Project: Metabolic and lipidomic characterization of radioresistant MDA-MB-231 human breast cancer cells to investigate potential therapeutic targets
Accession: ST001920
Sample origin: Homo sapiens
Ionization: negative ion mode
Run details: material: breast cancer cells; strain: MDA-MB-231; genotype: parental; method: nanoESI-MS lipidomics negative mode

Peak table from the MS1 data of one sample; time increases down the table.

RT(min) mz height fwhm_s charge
1.80 511.7 2.6e3 3 -
1.80 872.6 2.5e3 1 -
1.81 760.6 6.5e3 1 -
1.81 616.1 6.2e3 8 -
1.81 582.5 6.0e3 6 -
1.81 758.1 4.4e3 7 -
1.81 836.6 4.3e3 2 -
1.81 569.3 3.4e3 1 -
1.81 746.6 2.4e3 1 -
1.81 1012.2 2.3e3 1 -
1.81 857.6 2.4e3 9 -
1.82 807.4 4.9e3 2 -
1.82 590.1 3.4e3 2 -
1.82 719.8 2.7e3 1 -
1.82 838.5 2.6e3 3 -
1.82 584.1 6.4e3 1 -
1.82 511.0 6.1e3 2 -
1.82 556.8 4.3e3 5 -
1.82 550.9 3.3e3 3 -
1.82 591.0 3.2e3 8 -
1.82 614.1 3.0e3 2 -
1.82 762.4 2.8e3 8 -
1.82 750.6 2.6e3 5 -
1.82 611.3 5.3e3 3 -
1.82 567.7 3.2e3 1 -
1.82 816.6 2.5e3 1 1
1.82 788.0 6.4e3 1 -
1.82 540.1 4.3e3 3 -
1.82 552.0 3.8e3 2 -
1.82 632.9 3.1e3 4 -
1.82 1038.8 3.0e3 1 -
1.82 773.7 2.7e3 5 -
1.82 634.8 2.7e3 7 -
1.82 883.6 2.7e3 7 -
1.82 617.8 2.6e3 1 -
1.82 864.3 2.5e3 1 -
1.82 549.0 2.5e3 4 -
1.82 597.3 2.4e3 1 -
1.83 787.2 6.1e3 1 -
1.83 785.4 6.0e3 1 -
